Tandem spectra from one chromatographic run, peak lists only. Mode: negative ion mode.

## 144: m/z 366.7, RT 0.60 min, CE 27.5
high [above 50% of base peak]: [269.0]

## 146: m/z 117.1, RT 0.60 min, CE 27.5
high [above 50% of base peak]: [116.9]
low [below 15%]: [72.9	99.0]

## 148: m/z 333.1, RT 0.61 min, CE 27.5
high [above 50% of base peak]: [152.9	241.0]

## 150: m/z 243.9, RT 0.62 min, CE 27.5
high [above 50% of base peak]: [96.8	181.8	146.0	199.6]
low [below 15%]: [198.7	168.2	180.5]

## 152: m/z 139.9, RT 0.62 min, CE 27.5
high [above 50% of base peak]: [78.9]
mid [15-50%]: [139.9]

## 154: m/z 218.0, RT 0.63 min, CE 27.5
high [above 50% of base peak]: [168.0]

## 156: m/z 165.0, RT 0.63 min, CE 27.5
high [above 50% of base peak]: [147.0]
mid [15-50%]: [128.9]
low [below 15%]: [165.0	75.0]

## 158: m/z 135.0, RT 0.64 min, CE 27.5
high [above 50% of base peak]: [134.9]
mid [15-50%]: [117.0]
low [below 15%]: [74.9	90.9	89.0]

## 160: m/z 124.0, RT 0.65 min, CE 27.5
high [above 50% of base peak]: [124.1]

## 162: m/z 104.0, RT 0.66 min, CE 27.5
high [above 50% of base peak]: [104.0]
low [below 15%]: [73.9]

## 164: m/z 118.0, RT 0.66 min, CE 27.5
high [above 50% of base peak]: [118.0]
low [below 15%]: [73.9	73.0]

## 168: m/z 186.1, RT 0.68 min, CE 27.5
high [above 50% of base peak]: [167.1]
mid [15-50%]: [124.0	148.0	146.9	168.0	165.9	116.0	91.9	93.0	91.0	122.0	116.9]
low [below 15%]: [146.0	149.1]

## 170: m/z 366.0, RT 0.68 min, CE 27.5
high [above 50% of base peak]: [179.0]
mid [15-50%]: [186.0	185.0]
low [below 15%]: [276.1	246.2	180.0	160.8	281.0	118.9	305.3	304.0	143.1	184.0]

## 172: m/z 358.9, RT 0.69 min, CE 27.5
high [above 50% of base peak]: [273.9]
mid [15-50%]: [273.0	220.8	179.0	274.9]
low [below 15%]: [341.1	275.9	297.0	268.9	288.8	314.9	236.8	314.1	242.1]

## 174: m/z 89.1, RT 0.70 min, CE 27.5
high [above 50% of base peak]: [89.0]
mid [15-50%]: [70.9]
low [below 15%]: [59.0]

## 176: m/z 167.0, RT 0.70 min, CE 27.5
high [above 50% of base peak]: [167.0]
mid [15-50%]: [123.9]

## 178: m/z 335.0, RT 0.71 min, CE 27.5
high [above 50% of base peak]: [167.1]

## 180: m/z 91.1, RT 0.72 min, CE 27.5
high [above 50% of base peak]: [91.1]
low [below 15%]: [89.0	71.1	59.0]

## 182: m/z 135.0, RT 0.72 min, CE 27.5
high [above 50% of base peak]: [91.0]
low [below 15%]: [135.0]

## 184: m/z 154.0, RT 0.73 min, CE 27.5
high [above 50% of base peak]: [153.9]
mid [15-50%]: [135.9	137.0]
low [below 15%]: [109.0	110.1	93.0	108.1	118.0]

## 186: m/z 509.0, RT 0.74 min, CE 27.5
high [above 50% of base peak]: [166.9]

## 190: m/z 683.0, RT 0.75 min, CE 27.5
high [above 50% of base peak]: [340.9]
low [below 15%]: [622.9	502.7	281.1	323.0	221.1]

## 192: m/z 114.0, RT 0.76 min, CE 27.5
high [above 50% of base peak]: [114.1]

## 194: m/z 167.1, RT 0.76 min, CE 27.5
high [above 50% of base peak]: [167.0]
mid [15-50%]: [123.9]
low [below 15%]: [106.9	101.8	125.0	123.2]

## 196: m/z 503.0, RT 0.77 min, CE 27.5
high [above 50% of base peak]: [425.1	484.9]
mid [15-50%]: [221.0	281.1	263.0]
low [below 15%]: [179.0	280.5	467.2	443.1]

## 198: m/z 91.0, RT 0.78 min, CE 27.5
high [above 50% of base peak]: [91.1]
low [below 15%]: [71.0	59.0	89.0]

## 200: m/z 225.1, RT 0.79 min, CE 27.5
high [above 50% of base peak]: [154.0]
mid [15-50%]: [163.0]
low [below 15%]: [207.1	181.0	155.1	87.9]

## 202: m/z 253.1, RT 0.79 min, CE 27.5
high [above 50% of base peak]: [178.9]
mid [15-50%]: [160.9	142.9	101.0	119.0	112.9	89.0]
low [below 15%]: [130.9	150.9	91.0	148.9	86.9]

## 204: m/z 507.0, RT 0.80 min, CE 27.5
high [above 50% of base peak]: [253.0]

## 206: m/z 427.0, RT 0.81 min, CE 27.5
high [above 50% of base peak]: [173.0]
low [below 15%]: [131.1]

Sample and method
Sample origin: Rattus norvegicus
MS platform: Thermo Q Exactive Orbitrap
Study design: Study of cerebral metabolite pools in rat brain after acute cocaine injection and after withdrawal following repeated cocaine, compared with controls.
Method: negative mode, reversed phase C18-PFP
Material: brain tissue
Sample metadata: chromatography: Reversed phase; ACE Excel 2 C18-PFP (100 x 2.1mm, 2um)
Title: Cocaine administration and withdrawal
